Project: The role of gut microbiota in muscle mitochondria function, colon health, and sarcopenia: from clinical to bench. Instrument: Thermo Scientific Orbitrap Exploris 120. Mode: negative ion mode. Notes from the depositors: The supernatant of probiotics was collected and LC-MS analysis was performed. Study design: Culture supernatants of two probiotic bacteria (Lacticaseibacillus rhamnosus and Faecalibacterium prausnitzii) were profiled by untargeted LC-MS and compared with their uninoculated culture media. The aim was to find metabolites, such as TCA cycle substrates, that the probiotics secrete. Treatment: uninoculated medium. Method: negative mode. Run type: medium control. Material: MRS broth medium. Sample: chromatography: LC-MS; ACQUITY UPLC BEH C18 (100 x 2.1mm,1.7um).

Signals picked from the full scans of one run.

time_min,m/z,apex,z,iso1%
0.50,486.2,2.6e5,-,-
0.50,605.3,2.5e5,-,-
0.50,716.4,2.3e5,-,-
0.50,693.4,2.0e5,1,57
0.50,778.4,1.7e5,-,-
0.50,822.4,1.5e5,-,-
0.51,256.1,1.3e6,-,-
0.51,109.0,7.6e5,-,-
0.51,211.1,7.3e5,-,-
0.51,348.1,7.3e5,-,-
0.51,733.4,6.3e5,-,-
0.51,390.2,5.4e5,-,-
0.51,394.2,3.9e5,-,-
0.51,737.4,1.7e5,-,-
0.51,402.1,1.3e5,-,-
0.52,144.0,1.2e6,-,-
0.54,208.1,1.7e6,-,-
0.54,311.2,6.9e5,-,-
0.54,252.1,5.4e5,-,-
0.54,173.1,3.8e5,-,-
0.54,424.1,3.3e5,-,-
0.54,316.1,1.8e5,-,-
0.54,336.1,1.7e5,-,-
0.55,133.1,1.6e6,-,-
0.55,193.1,1.2e6,-,-
0.55,427.3,8.4e5,1,27
0.55,96.0,3.6e5,-,-
0.55,106.0,3.2e5,-,-
0.55,78.0,1.9e5,-,-
0.55,335.1,1.1e5,-,-
0.56,219.0,1.0e6,-,-
0.56,183.1,6.5e5,-,-
0.56,396.1,6.3e5,-,-
0.56,347.2,5.2e5,-,-
0.56,173.0,5.1e5,-,-
0.56,527.3,3.9e5,1,41
0.56,249.1,3.0e5,-,-
0.56,322.1,2.1e5,-,-
0.56,350.1,1.4e5,-,-
0.56,761.4,1.3e5,-,-
0.56,804.4,1.3e5,-,-
0.56,146.0,9.1e4,-,-
0.56,781.4,8.6e4,-,-
0.57,155.1,1.6e6,-,-
0.57,241.1,1.5e6,-,-
0.57,176.0,1.3e6,-,-
0.57,292.1,1.3e6,-,-
0.57,167.1,8.5e5,-,-
0.57,323.1,7.3e5,-,-
0.57,160.1,6.5e5,-,-
0.57,137.0,6.1e5,-,-
0.57,314.2,4.1e5,-,-
0.57,306.1,3.8e5,-,-
0.57,289.1,3.0e5,-,-
0.57,266.1,3.0e5,-,-
0.57,376.1,2.7e5,-,-
0.57,361.2,2.5e5,-,-
0.57,445.2,1.7e5,-,-
0.57,342.1,1.4e5,-,-
0.57,434.2,1.4e5,-,-
0.57,909.5,1.3e5,-,-
0.57,399.2,1.1e5,-,-
0.58,86.0,1.5e6,-,-
0.58,204.1,1.2e6,-,-
0.58,298.1,3.6e5,-,-
0.58,352.1,2.9e5,-,-
0.59,150.1,1.5e6,-,-
0.59,348.1,6.0e5,-,-
0.59,469.2,5.1e5,-,-
0.59,309.2,4.4e5,-,-
0.59,321.0,3.5e5,-,-
0.59,354.1,2.3e5,-,-
0.60,300.0,1.7e6,-,-
0.60,311.2,1.1e6,1,16
0.60,471.3,7.4e5,-,-
0.60,97.0,5.9e5,-,-
0.60,319.2,5.6e5,-,-
0.60,333.2,4.4e5,-,-
0.60,385.2,1.4e5,-,-
0.61,198.1,1.4e6,-,-
0.61,317.1,9.8e5,-,-
0.61,278.1,9.5e5,-,-
0.61,210.0,8.0e5,-,-
0.61,513.3,8.0e5,1,31
0.61,429.2,3.0e5,1,34
0.61,496.3,2.1e5,-,-
0.61,412.2,1.1e5,-,-
0.61,382.1,8.3e4,-,-
0.62,273.1,1.5e6,-,-
0.62,515.4,5.4e5,-,-
0.62,206.0,4.3e5,-,-
0.62,262.1,4.3e5,-,-
0.62,343.1,3.7e5,-,-
0.63,392.2,1.7e6,1,23
0.63,244.0,1.2e6,-,-
0.63,248.1,1.1e6,-,-
0.63,248.6,3.2e5,-,-
0.63,327.2,2.7e5,-,-
0.65,181.0,1.6e6,-,-
0.65,356.1,9.3e5,-,-
